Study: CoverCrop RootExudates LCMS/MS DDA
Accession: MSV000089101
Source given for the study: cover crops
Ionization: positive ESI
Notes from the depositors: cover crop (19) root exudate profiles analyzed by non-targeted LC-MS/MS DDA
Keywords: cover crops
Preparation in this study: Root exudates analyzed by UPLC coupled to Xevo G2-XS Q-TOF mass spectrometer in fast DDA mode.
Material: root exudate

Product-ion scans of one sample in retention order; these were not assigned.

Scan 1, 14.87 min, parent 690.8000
467.8227 [100.0%] 504.3254 [89.5%] 313.2017 [73.6%] 282.1885 [60.5%] 388.2526 [53.9%] 64.9802 [51.3%] 389.2545 [46.0%] 574.8917 [40.8%] 205.1515 [36.8%] 215.1424 [36.8%] 283.1682 [35.5%] 590.8635 [35.5%] 537.2634 [34.2%] 415.2634 [32.9%] 238.1331 [31.6%] 300.1782 [31.6%] 554.3699 [31.6%] 614.8745 [31.6%] 331.2561 [30.2%] 463.3054 [30.2%] 505.3380 [30.2%] 620.9086 [28.9%] 650.9464 [28.9%] 107.9703 [27.6%] 117.1031 [27.6%] 390.2528 [27.6%] 407.7158 [27.6%] 628.7693 [27.6%]

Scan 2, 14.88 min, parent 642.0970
496.8351 [100.0%] 597.4780 [90.8%] 431.7870 [60.5%] 135.1284 [44.7%] 373.1843 [38.2%] 186.1221 [32.9%] 422.2646 [32.9%] 124.0897 [31.6%] 283.1669 [31.6%] 490.3264 [31.6%] 297.1960 [30.3%] 227.1475 [27.6%] 315.2020 [26.3%] 379.2347 [26.3%] 623.3621 [26.3%] 368.1063 [25.0%] 625.5466 [25.0%]

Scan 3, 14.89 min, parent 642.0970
315.1943 [100.0%] 244.1748 [54.9%] 607.4133 [51.0%] 297.1895 [41.0%] 351.7231 [36.0%] 429.2915 [32.0%] 496.8136 [29.0%] 267.2598 [26.0%] 362.3080 [26.0%] 402.0565 [25.0%] 472.9539 [24.0%] 489.3348 [24.0%] 365.1419 [23.0%] 351.2184 [22.0%] 372.2458 [22.0%] 157.0989 [21.0%] 268.2160 [21.0%] 389.2625 [20.0%] 563.3875 [20.0%] 565.3995 [20.0%] 575.8723 [20.0%] 173.0793 [19.0%] 87.0437 [18.0%] 131.0880 [18.0%] 170.1889 [18.0%] 187.1248 [18.0%] 244.1627 [18.0%] 283.2412 [18.0%]

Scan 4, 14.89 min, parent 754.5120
754.5099 [100.0%] 284.1735 [11.5%] 672.9565 [10.8%] 727.2854 [10.8%] 679.7601 [10.4%] 620.4420 [9.7%] 116.1133 [9.4%] 726.9507 [9.4%] 345.1996 [9.0%] 707.7498 [9.0%] 739.5432 [9.0%] 283.1678 [8.0%] 599.4352 [8.0%] 212.2035 [7.6%] 313.1844 [7.6%] 562.3745 [7.6%] 117.0917 [6.9%] 714.3862 [6.9%] 720.4568 [6.9%] 115.0787 [6.2%] 202.1108 [6.2%] 259.0552 [6.2%] 416.3026 [6.2%] 752.7480 [6.2%]

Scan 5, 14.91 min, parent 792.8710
333.3250 [100.0%] 521.4705 [97.6%] 260.9376 [95.1%] 662.4899 [87.8%] 736.4805 [73.2%] 297.1858 [70.8%] 753.4913 [70.8%] 547.3625 [63.4%] 318.6805 [61.0%] 381.0243 [61.0%] 619.3892 [61.0%] 779.0200 [56.1%] 238.1769 [53.7%] 261.0571 [53.7%] 158.0869 [51.2%] 567.8524 [48.8%] 737.5101 [48.8%] 765.1663 [48.8%] 497.3581 [46.3%] 601.6917 [46.3%] 755.4957 [46.3%] 329.1618 [43.9%] 617.9517 [43.9%]

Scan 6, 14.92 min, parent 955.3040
245.1095 [100.0%] 659.5978 [87.8%] 791.5040 [72.7%] 831.2496 [72.7%] 313.2018 [69.7%] 459.4292 [69.7%] 938.9424 [66.7%] 312.2129 [63.6%] 427.3384 [63.6%] 612.4184 [63.6%] 331.1948 [60.6%] 784.9155 [60.6%] 282.0499 [57.6%] 433.0772 [57.6%] 849.6265 [57.6%] 771.1892 [54.6%] 955.2951 [54.6%]

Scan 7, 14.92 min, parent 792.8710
679.4717 [100.0%] 770.8531 [83.1%] 395.1214 [79.5%] 770.1818 [77.8%] 644.3900 [51.3%] 625.6803 [49.5%] 679.4838 [49.5%] 758.8341 [49.5%] 713.8986 [46.0%] 277.1702 [42.4%] 481.3657 [42.4%] 223.1605 [38.9%] 450.0887 [38.9%] 395.2672 [37.1%] 373.7471 [35.4%] 562.3775 [35.4%] 622.4105 [35.4%] 731.7115 [35.4%] 746.1786 [35.4%] 767.4933 [35.4%] 369.2301 [33.6%] 460.0709 [33.6%] 246.8792 [31.8%] 291.2209 [31.8%] 426.4155 [31.8%] 710.9592 [31.8%]

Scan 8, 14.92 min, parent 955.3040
374.3252 [100.0%] 658.9133 [65.2%] 102.1093 [50.0%] 431.0829 [42.4%] 419.2939 [37.9%] 722.4788 [37.9%] 363.1819 [33.3%] 282.1931 [31.8%] 277.2173 [30.3%] 355.0833 [30.3%] 862.7059 [30.3%]

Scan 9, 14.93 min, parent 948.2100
948.2023 [100.0%] 865.6280 [32.3%] 944.1096 [31.5%] 874.7020 [29.4%] 925.6754 [23.1%] 911.6679 [17.5%] 691.4079 [16.8%] 483.2640 [16.1%] 731.9298 [15.4%] 124.0869 [14.7%] 681.1552 [14.7%] 633.9914 [14.0%] 904.5543 [14.0%] 865.1310 [13.3%] 540.3917 [12.6%]

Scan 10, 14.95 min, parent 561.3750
211.1136 [100.0%] 193.0906 [85.7%] 552.9553 [78.6%] 282.1550 [75.0%] 520.4163 [75.0%] 519.4453 [71.4%] 430.1400 [67.8%] 97.1007 [64.3%] 335.1276 [64.3%] 543.2424 [64.3%] 550.6686 [64.3%]

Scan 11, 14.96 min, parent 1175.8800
1175.8636 [100.0%] 821.6992 [9.1%] 1094.9407 [6.4%] 1007.5602 [6.0%] 684.8917 [5.5%] 1005.7316 [5.5%] 939.6237 [4.2%] 823.7774 [4.0%] 1135.8792 [3.8%] 967.3705 [3.5%] 296.2232 [3.3%] 570.9760 [3.3%]

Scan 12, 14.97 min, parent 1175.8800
1175.8961 [100.0%] 809.5192 [35.1%] 1007.9225 [29.2%] 356.0742 [24.4%] 1130.0121 [24.4%] 259.1180 [23.4%] 922.4080 [23.4%] 1159.7634 [23.4%] 336.7489 [22.4%] 372.1060 [19.5%] 872.2488 [19.5%] 989.8633 [19.5%] 835.5422 [17.5%]

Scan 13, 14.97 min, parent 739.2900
676.5522 [100.0%] 732.5494 [94.9%] 186.1205 [76.3%] 711.8071 [72.9%] 281.0441 [71.2%] 399.2983 [67.8%] 693.9584 [50.8%] 151.0954 [47.5%] 712.4711 [42.4%] 173.1149 [39.0%] 179.1172 [35.6%] 454.2939 [33.9%] 563.3657 [33.9%] 116.0706 [32.2%] 512.1400 [32.2%] 157.1202 [30.5%] 448.2952 [30.5%] 551.4947 [30.5%] 675.4833 [30.5%]

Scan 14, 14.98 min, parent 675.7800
635.6940 [100.0%] 526.7318 [59.7%] 438.2826 [54.8%] 632.3005 [53.3%] 443.3018 [51.6%] 448.4580 [45.2%] 277.9319 [40.3%] 227.1150 [38.7%] 256.2728 [38.7%] 335.1532 [38.7%] 430.2885 [38.7%] 597.3730 [37.1%] 658.2999 [37.1%] 481.4200 [33.9%] 351.2171 [32.3%] 95.0884 [30.6%] 487.8443 [30.6%] 568.3553 [30.6%] 592.3030 [30.6%] 101.1130 [29.0%] 285.1794 [29.0%] 487.3172 [29.0%] 526.9305 [29.0%] 621.6357 [29.0%] 648.7820 [29.0%]

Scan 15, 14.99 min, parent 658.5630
133.0914 [100.0%] 459.2805 [70.5%] 133.0834 [68.8%] 564.3517 [58.2%] 349.9293 [56.4%] 577.9066 [52.9%] 511.4594 [40.6%] 548.2699 [38.8%] 578.4125 [38.8%] 174.9468 [37.0%] 131.0676 [35.3%] 391.2977 [35.3%] 395.8372 [35.3%] 89.0601 [33.5%] 623.3324 [33.5%] 177.1066 [31.7%] 309.1797 [31.7%] 409.7713 [31.7%] 448.0439 [31.7%]

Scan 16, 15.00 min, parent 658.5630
177.1110 [100.0%] 631.2805 [87.8%] 629.4107 [73.5%] 385.3281 [71.4%] 186.1217 [65.3%] 619.4333 [59.2%] 211.1081 [57.1%] 89.0534 [49.0%] 491.2780 [49.0%] 600.4095 [49.0%] 459.2944 [46.9%] 563.3602 [46.9%] 460.2938 [44.9%] 459.2678 [42.9%] 366.9145 [40.8%] 378.0886 [38.8%] 175.1318 [36.8%] 233.1741 [36.8%] 250.9073 [36.8%] 426.2715 [36.8%] 563.8636 [36.8%] 629.4307 [36.8%]

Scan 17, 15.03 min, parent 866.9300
866.9250 [100.0%] 718.2341 [12.4%] 153.1595 [12.1%] 799.4974 [12.1%] 157.1233 [10.9%] 804.4526 [9.1%] 453.2086 [8.5%] 595.3969 [8.5%] 111.1151 [8.2%] 799.9693 [8.2%] 308.8649 [7.6%] 838.8690 [7.6%] 173.1177 [7.3%] 822.5425 [6.9%] 191.1810 [6.6%] 627.3278 [6.6%] 507.4510 [6.0%] 521.4585 [6.0%] 217.1810 [5.4%] 367.2601 [5.4%] 744.8794 [5.4%]

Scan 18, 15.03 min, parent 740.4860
341.0290 [100.0%] 430.0818 [61.5%] 281.0518 [57.9%] 454.5164 [55.4%] 682.5056 [45.8%] 727.8637 [42.2%] 250.9095 [41.0%] 462.2737 [38.6%] 484.7804 [33.7%] 491.3604 [32.5%] 505.3376 [30.1%] 289.1820 [28.9%] 463.2739 [28.9%] 356.2876 [27.7%] 431.2948 [27.7%] 177.1134 [26.5%] 255.1564 [26.5%] 172.1133 [25.3%] 415.0246 [25.3%] 467.3151 [25.3%] 100.1129 [24.1%] 282.0545 [24.1%] 585.3029 [22.9%] 487.0884 [21.7%] 629.4171 [21.7%] 663.9091 [21.7%] 679.4526 [21.7%]

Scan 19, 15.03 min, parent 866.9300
866.9203 [100.0%] 261.1939 [11.6%] 803.3696 [10.2%] 376.3521 [8.9%] 698.0989 [8.3%] 293.2126 [6.9%] 739.4878 [6.9%] 393.8309 [5.8%] 737.2518 [5.5%] 851.5858 [5.5%]

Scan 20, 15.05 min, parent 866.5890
866.5847 [100.0%] 731.1525 [9.7%] 125.0671 [5.9%] 600.6612 [5.5%] 613.4248 [5.5%] 772.2140 [5.5%] 636.3590 [4.9%] 250.9071 [4.8%] 279.1776 [4.4%] 374.9731 [4.2%] 775.4991 [4.2%] 313.1388 [4.0%] 629.0040 [3.8%] 320.0518 [3.4%]

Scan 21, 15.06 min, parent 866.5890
866.5828 [100.0%] 849.7988 [28.8%] 431.4355 [8.9%] 100.1187 [6.8%] 157.1038 [6.8%] 749.6801 [5.9%] 175.1255 [5.7%] 825.9488 [5.7%] 652.3888 [5.4%] 629.0862 [5.0%] 234.2074 [4.8%] 236.9100 [4.8%] 107.9726 [4.5%] 790.5052 [4.5%] 376.2289 [4.3%] 423.1163 [4.3%] 650.1934 [4.3%] 795.5349 [4.3%] 821.6338 [4.3%] 141.0690 [4.1%]

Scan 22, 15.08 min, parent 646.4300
626.6787 [100.0%] 429.2901 [77.3%] 551.3427 [50.5%] 273.1866 [39.2%] 215.1447 [30.9%] 380.0580 [25.8%] 512.3178 [25.8%] 571.6692 [25.8%] 438.2842 [24.7%] 445.2784 [24.7%] 157.0986 [22.7%] 409.7602 [22.7%] 437.2697 [21.7%] 289.2037 [20.6%] 545.8657 [20.6%] 578.9718 [20.6%] 618.3474 [20.6%] 626.7338 [19.6%] 409.2607 [18.6%]

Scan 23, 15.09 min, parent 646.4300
646.4213 [100.0%] 408.2617 [48.2%] 535.2880 [26.1%] 349.9582 [19.8%] 479.2949 [19.0%] 137.0182 [17.4%] 461.2434 [16.6%] 588.5329 [16.6%] 429.2768 [15.8%] 564.9518 [15.8%] 175.1255 [15.0%] 212.9991 [15.0%] 598.3981 [15.0%] 201.1113 [14.2%] 233.1803 [14.2%] 295.2498 [14.2%] 487.3263 [14.2%] 605.4089 [14.2%]

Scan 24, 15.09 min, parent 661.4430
117.0924 [100.0%] 430.7706 [50.0%] 661.4480 [48.7%] 69.0767 [46.1%] 283.2007 [42.3%] 599.3798 [42.3%] 292.2179 [39.7%] 175.1282 [38.4%] 632.4517 [38.4%] 78.9776 [34.6%] 380.7092 [32.0%] 133.9823 [30.8%] 321.2249 [30.8%] 247.8229 [29.5%] 205.1525 [28.2%] 475.7857 [28.2%] 431.7850 [26.9%] 630.4287 [26.9%] 283.3035 [25.6%] 405.2304 [25.6%] 445.2674 [25.6%] 621.3284 [25.6%] 653.1492 [25.6%] 284.2875 [24.4%] 620.4139 [24.4%] 479.0212 [23.1%] 533.8572 [23.1%] 612.3997 [23.1%]

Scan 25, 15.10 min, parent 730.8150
607.4043 [100.0%] 726.1732 [61.7%] 464.8752 [53.1%] 625.9716 [45.7%] 561.1543 [43.2%] 59.0540 [40.7%] 691.4458 [40.7%] 259.0788 [37.0%] 431.4343 [30.9%] 445.2786 [30.9%] 534.4992 [30.9%] 584.3817 [27.1%] 225.1726 [24.7%] 476.0977 [24.7%] 504.3089 [24.7%] 59.0402 [23.5%] 236.1275 [23.5%] 476.9832 [23.5%] 609.6520 [23.5%] 620.1083 [23.5%] 691.4958 [23.5%] 255.0880 [22.2%] 389.2278 [22.2%] 475.1512 [22.2%] 629.1982 [22.2%]

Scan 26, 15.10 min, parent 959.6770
535.3685 [100.0%] 902.4047 [96.3%] 931.6483 [76.0%] 117.0864 [63.0%] 706.4742 [53.7%] 911.6250 [46.3%] 308.2078 [42.6%] 931.3174 [38.9%] 675.5232 [37.0%] 931.2897 [37.0%] 934.7120 [37.0%] 399.2510 [35.2%] 648.1357 [33.3%] 654.5690 [33.3%]

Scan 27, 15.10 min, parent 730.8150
730.8198 [100.0%] 689.4752 [4.0%] 416.9206 [3.0%] 707.7789 [2.6%] 117.1045 [2.4%] 689.4242 [2.4%] 707.4368 [2.3%] 392.1144 [2.2%] 534.5884 [2.0%] 642.6930 [1.9%] 687.8875 [1.9%] 695.8051 [1.9%] 521.3145 [1.8%] 527.9422 [1.8%] 209.1184 [1.7%] 309.2698 [1.6%] 648.9519 [1.6%] 649.9053 [1.6%] 694.5328 [1.6%] 89.0563 [1.5%] 429.2619 [1.5%] 133.0866 [1.4%] 221.1386 [1.4%] 408.7641 [1.4%] 486.4383 [1.4%] 722.4941 [1.4%]

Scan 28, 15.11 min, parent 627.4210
554.3954 [100.0%] 157.1001 [97.9%] 343.2242 [74.2%] 89.0611 [73.2%] 342.7319 [70.1%] 400.7743 [65.0%] 438.7984 [62.9%] 447.3073 [51.5%] 380.2467 [46.4%] 620.3885 [42.3%] 358.9355 [41.2%] 525.8517 [41.2%] 371.2358 [40.2%] 342.2283 [37.1%] 87.0429 [36.1%] 496.3520 [33.0%] 503.3018 [30.9%] 351.2349 [29.9%] 372.2438 [28.9%] 582.3735 [28.9%] 556.3598 [27.8%] 587.3934 [27.8%] 467.8032 [26.5%] 351.7096 [25.8%] 372.1763 [25.8%] 409.2725 [25.8%] 554.8713 [25.8%] 350.2112 [24.7%]

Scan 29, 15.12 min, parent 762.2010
281.0602 [100.0%] 283.0547 [76.3%] 282.0625 [72.4%] 505.1072 [35.3%] 507.1078 [35.3%] 506.0995 [34.4%] 429.1010 [29.9%] 417.0353 [28.5%] 373.1050 [27.4%] 358.0722 [23.2%] 355.0722 [22.6%] 357.0734 [20.6%] 432.0841 [19.8%] 506.1201 [18.2%] 298.1028 [17.8%] 504.1080 [17.8%] 508.1083 [17.5%] 356.0646 [16.4%] 344.0158 [14.7%] 487.3361 [14.7%] 430.0985 [14.2%] 284.0580 [13.8%] 371.2602 [13.8%] 342.0151 [13.6%] 186.1288 [13.3%] 345.0146 [13.3%] 177.1212 [12.7%] 433.0850 [12.2%]

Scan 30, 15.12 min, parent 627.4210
627.4123 [100.0%] 380.7603 [78.6%] 467.3138 [60.1%] 438.2939 [58.2%] 133.0874 [57.1%] 505.3597 [56.1%] 371.2364 [38.8%] 438.7984 [34.7%] 466.3056 [30.6%] 467.3036 [30.6%] 409.7692 [28.6%] 599.4675 [28.6%] 372.1364 [26.5%] 447.3006 [26.5%] 525.3132 [26.5%] 555.3617 [26.5%] 621.4190 [25.5%] 221.1352 [24.5%] 462.2742 [24.5%] 467.8013 [24.5%] 469.4014 [24.5%] 475.2799 [24.5%] 281.2017 [23.5%] 215.1420 [22.4%] 353.1873 [22.4%] 401.3677 [22.4%] 322.2127 [21.4%] 407.3108 [21.4%]

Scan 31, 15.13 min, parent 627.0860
496.3192 [100.0%] 593.3782 [79.1%] 374.1536 [77.6%] 583.3848 [61.2%] 401.2787 [56.7%] 531.3025 [56.7%] 553.8769 [49.2%] 186.1299 [48.1%] 319.2505 [44.8%] 553.3502 [44.8%] 206.1409 [44.2%] 322.2018 [43.3%] 581.4197 [41.8%] 487.3158 [40.3%] 488.3177 [38.8%] 135.0765 [37.3%] 186.1220 [37.3%] 295.1722 [37.3%] 439.2874 [37.3%] 563.3685 [37.3%] 437.2704 [35.8%] 467.1328 [35.8%] 467.8069 [35.8%] 608.4122 [35.8%] 408.2552 [34.3%] 409.7770 [34.3%] 587.5385 [34.3%] 232.1324 [32.8%]

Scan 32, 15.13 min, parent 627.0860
380.2512 [100.0%] 81.0386 [91.7%] 394.1217 [63.6%] 371.2261 [47.7%] 400.2617 [44.0%] 445.2868 [42.8%] 415.2577 [41.8%] 495.3182 [41.6%] 560.2850 [41.6%] 157.1015 [39.2%] 331.2028 [36.7%] 175.1343 [35.5%] 549.5425 [33.0%] 361.2428 [31.8%] 447.3044 [29.4%] 351.2159 [28.1%] 380.7389 [28.1%] 525.3414 [28.1%] 399.8818 [26.9%] 322.2065 [25.7%] 458.3124 [25.7%] 542.4526 [25.7%] 233.1798 [24.5%] 287.1563 [24.5%] 389.2559 [24.5%] 390.2532 [24.5%] 415.2438 [24.5%] 426.2680 [24.5%]

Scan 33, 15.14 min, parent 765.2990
674.1065 [100.0%] 724.5488 [72.4%] 679.6327 [65.5%] 750.7447 [47.1%] 505.2130 [32.2%] 739.2634 [31.0%] 763.4496 [31.0%] 139.9211 [29.9%] 345.1332 [28.7%] 359.2590 [27.6%] 405.3963 [27.6%] 175.0316 [24.1%] 401.4356 [24.1%] 467.3802 [24.1%] 145.1026 [23.0%] 285.0435 [23.0%] 691.4557 [23.0%] 325.1807 [21.8%] 358.0715 [21.8%] 361.0523 [20.7%] 429.2901 [20.7%] 750.8698 [20.7%]

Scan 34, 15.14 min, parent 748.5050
706.3304 [100.0%] 185.1189 [88.9%] 685.6144 [87.3%] 399.7493 [57.1%] 440.3629 [52.4%] 676.5241 [46.0%] 732.5391 [44.4%] 408.2527 [42.8%] 730.8140 [42.8%] 485.3275 [41.3%] 302.2081 [39.7%] 369.2197 [39.7%] 156.0972 [38.1%] 173.1155 [38.1%] 405.9136 [36.5%] 629.2766 [36.5%] 429.2800 [34.9%] 223.0810 [33.3%] 466.7609 [33.3%] 669.9344 [33.3%] 291.2087 [31.7%] 380.2504 [31.7%] 505.3334 [31.7%] 221.0859 [30.2%] 466.3104 [30.2%] 563.3862 [30.2%] 612.8826 [28.6%] 612.9838 [28.6%]

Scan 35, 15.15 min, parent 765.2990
619.3469 [100.0%] 177.1331 [85.1%] 608.4316 [83.0%] 283.2537 [70.2%] 302.9106 [59.6%] 738.5157 [53.2%] 680.4556 [51.1%] 681.4359 [46.8%] 732.1594 [44.7%] 358.0242 [42.5%] 467.3932 [40.4%] 311.3276 [38.3%]

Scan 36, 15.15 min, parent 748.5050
505.3283 [100.0%] 584.4072 [66.7%] 553.8825 [64.7%] 671.4157 [60.8%] 233.1700 [52.9%] 419.3192 [51.0%] 259.1348 [47.1%] 266.2538 [45.1%] 735.5110 [45.1%] 544.9876 [41.2%] 117.0960 [39.2%] 311.3342 [39.2%] 563.3593 [39.2%] 402.2532 [37.3%] 576.8397 [37.3%] 206.1347 [35.3%] 549.3315 [35.3%]

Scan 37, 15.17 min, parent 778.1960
621.4395 [100.0%] 640.4432 [95.3%] 767.5320 [70.4%] 690.7802 [56.3%] 460.8116 [54.7%] 750.8434 [54.7%] 235.9892 [51.6%] 762.7399 [51.6%] 273.0944 [48.5%] 117.0924 [43.8%] 159.1426 [40.6%] 679.4836 [40.6%] 738.3273 [40.6%] 279.1724 [37.5%] 773.0004 [37.5%] 677.4527 [34.4%] 620.4749 [32.8%] 670.4445 [32.8%] 371.0946 [31.3%] 736.9627 [31.3%] 774.7679 [31.3%] 347.2482 [29.7%] 527.4677 [29.7%] 607.3859 [29.7%] 657.9740 [29.7%] 753.6962 [29.7%] 482.8141 [28.1%] 660.4308 [28.1%]

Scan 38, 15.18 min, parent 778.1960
333.2237 [100.0%] 614.2262 [64.4%] 626.9104 [46.0%] 285.1781 [43.7%] 438.2747 [43.7%] 431.2847 [39.1%] 737.4481 [37.9%] 578.8700 [32.2%] 613.9854 [31.0%] 311.3064 [27.6%] 505.3493 [27.6%] 507.3620 [27.6%] 750.1661 [27.6%] 365.2222 [25.3%] 609.8769 [25.3%] 196.1278 [24.1%] 253.1886 [24.1%] 608.9506 [23.0%] 767.9413 [23.0%] 626.8806 [20.7%]

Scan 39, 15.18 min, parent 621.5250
284.2625 [100.0%] 137.1066 [43.4%] 536.2744 [28.9%] 74.0261 [27.6%] 409.3228 [27.6%] 192.9513 [26.3%] 491.3889 [25.0%] 98.9847 [23.7%] 101.0623 [23.7%] 229.1552 [23.7%] 311.2338 [23.7%] 459.8045 [23.7%] 468.1751 [23.7%] 580.3814 [23.7%]

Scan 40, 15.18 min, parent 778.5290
576.2840 [100.0%] 510.8247 [93.3%] 696.9379 [93.3%] 657.9534 [90.0%] 281.1913 [83.3%] 717.4584 [80.0%] 764.5847 [80.0%] 347.0020 [73.3%] 427.6972 [73.3%] 758.8286 [73.3%] 421.2861 [70.0%] 737.6895 [70.0%] 751.5166 [70.0%] 172.1110 [66.7%] 464.3112 [66.7%] 642.4680 [66.7%] 655.7623 [66.7%] 520.8162 [63.3%] 665.9385 [63.3%] 244.1689 [60.0%] 346.1764 [60.0%]

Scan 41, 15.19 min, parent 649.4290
250.1817 [100.0%] 447.2979 [61.6%] 519.3917 [53.9%] 429.0690 [46.2%] 293.0238 [42.3%] 270.2502 [40.4%] 306.2809 [40.4%] 545.8475 [40.4%] 279.1947 [36.5%] 283.2639 [34.6%] 334.0372 [34.6%] 341.3437 [34.6%]

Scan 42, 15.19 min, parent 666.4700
545.3185 [100.0%] 649.4360 [100.0%] 605.7072 [93.3%] 473.2968 [83.3%] 115.0820 [80.0%] 391.0445 [80.0%] 389.2281 [76.7%] 183.1195 [73.3%] 101.0620 [66.7%] 209.1557 [66.7%] 243.1554 [66.7%] 644.4109 [66.7%] 370.3863 [63.4%] 408.2747 [63.4%] 431.2693 [63.4%] 149.1305 [60.0%] 466.9364 [60.0%] 648.4312 [60.0%]

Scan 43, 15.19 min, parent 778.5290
526.3573 [100.0%] 758.5049 [93.9%] 765.1653 [91.8%] 733.5181 [71.4%] 585.9258 [69.4%] 570.3661 [63.3%] 731.4809 [63.3%] 738.4790 [55.1%] 758.1481 [51.0%] 282.2050 [49.0%] 554.3738 [49.0%] 391.2946 [46.9%] 407.9800 [46.9%] 523.3721 [46.9%] 201.1283 [44.9%] 320.1129 [42.9%] 734.0764 [42.9%] 755.1575 [42.9%] 205.1406 [40.8%] 538.4058 [40.8%] 656.8360 [40.8%] 541.4305 [38.8%] 662.4428 [38.8%] 694.3826 [38.8%] 732.4640 [36.7%]

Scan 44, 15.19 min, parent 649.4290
223.8922 [100.0%] 558.5150 [92.8%] 608.4189 [89.3%] 484.0797 [85.7%] 411.0998 [78.6%] 177.1348 [75.0%] 255.2241 [75.0%] 378.8900 [75.0%] 283.2598 [71.4%] 511.3277 [71.4%] 524.9194 [71.4%] 227.1967 [67.8%]

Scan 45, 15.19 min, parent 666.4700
409.7789 [100.0%] 371.1770 [93.2%] 412.4075 [75.0%] 583.3564 [68.2%] 655.1127 [63.6%] 495.9314 [56.8%] 328.1039 [45.5%] 147.0524 [43.2%] 300.8529 [43.2%] 286.9559 [40.9%] 499.1586 [40.9%] 581.9401 [40.9%] 612.8993 [40.9%] 625.3276 [40.9%]

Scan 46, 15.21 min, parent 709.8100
467.8173 [100.0%] 441.0782 [97.3%] 679.4656 [75.3%] 591.3770 [69.9%] 467.3184 [60.3%] 363.1676 [53.4%] 417.2736 [42.5%] 372.2499 [37.0%] 379.7465 [35.6%] 491.3200 [34.2%] 127.0847 [32.9%] 431.3011 [32.9%] 431.7808 [32.9%] 563.3981 [32.9%] 669.4792 [32.9%] 489.3818 [31.5%] 424.2721 [30.1%] 419.2059 [28.8%] 544.8106 [28.8%] 665.4690 [28.8%] 315.1873 [27.4%] 518.0790 [27.4%] 525.3414 [27.4%] 608.4056 [27.4%] 614.1299 [27.4%] 670.4396 [26.0%]

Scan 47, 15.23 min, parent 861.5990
861.6053 [100.0%] 852.5913 [60.9%] 269.1584 [39.8%] 731.1525 [38.5%] 799.6355 [34.8%] 664.4819 [32.3%] 677.9214 [31.1%] 753.9677 [28.6%] 585.4316 [26.1%] 732.6043 [26.1%] 777.0121 [26.1%] 308.8626 [24.9%] 580.8835 [24.9%] 619.4958 [24.9%] 490.0642 [22.4%]

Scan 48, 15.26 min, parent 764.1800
764.1802 [100.0%] 648.1008 [9.5%] 737.5485 [8.3%] 761.0114 [7.0%] 514.7557 [6.8%] 711.4493 [5.0%] 651.6997 [4.7%] 437.7496 [4.6%] 530.7469 [4.0%] 526.5439 [3.6%] 298.2516 [3.3%] 620.4105 [3.3%] 701.7311 [3.3%] 382.2751 [3.1%] 731.1475 [3.1%] 181.8979 [3.0%] 389.2496 [3.0%] 397.2507 [3.0%] 510.1967 [3.0%] 733.5809 [3.0%] 736.7504 [3.0%] 175.1365 [2.8%] 281.0510 [2.8%] 285.0472 [2.8%] 432.0775 [2.8%] 680.9490 [2.8%]

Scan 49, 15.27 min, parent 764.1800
764.1862 [100.0%] 357.0781 [10.9%] 483.8194 [8.7%] 562.3837 [8.7%] 206.9176 [7.4%] 519.3214 [7.2%] 723.4388 [6.6%] 115.0763 [5.8%] 518.3315 [5.8%] 131.0621 [5.4%] 238.1530 [5.2%] 283.2641 [5.2%] 648.4222 [5.2%] 742.8920 [5.2%] 345.0212 [5.0%] 729.6861 [5.0%] 759.0718 [5.0%] 118.0912 [4.8%] 365.2034 [4.8%] 483.3148 [4.8%] 155.1820 [4.5%] 163.0800 [4.5%] 677.1443 [4.5%] 467.8022 [4.3%] 659.4450 [4.3%] 312.2594 [4.1%] 330.9566 [4.1%] 589.4436 [4.1%]

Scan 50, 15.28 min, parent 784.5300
715.4965 [100.0%] 615.3625 [81.4%] 667.1887 [69.8%] 362.9075 [65.1%] 291.2124 [55.8%] 139.1436 [51.2%] 672.8898 [48.8%] 417.7511 [46.5%] 753.7421 [44.2%] 527.2161 [41.9%] 655.8125 [41.9%] 675.0231 [41.9%] 722.5573 [41.9%]

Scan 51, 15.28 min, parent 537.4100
211.1108 [100.0%] 281.1893 [73.1%] 212.1177 [27.1%] 226.1363 [24.5%] 299.2143 [19.5%] 282.1916 [14.3%] 315.1854 [10.4%] 210.1432 [9.0%] 210.1610 [7.4%] 282.2802 [6.9%] 255.0833 [6.7%] 139.9139 [6.4%] 282.0486 [5.9%] 211.1535 [5.7%] 317.2205 [5.5%] 182.1567 [5.2%] 225.1270 [5.2%] 275.9611 [5.0%] 317.1428 [5.0%] 225.1348 [4.8%] 537.4152 [4.8%] 278.3159 [4.3%] 281.2957 [4.3%] 317.9692 [4.3%]
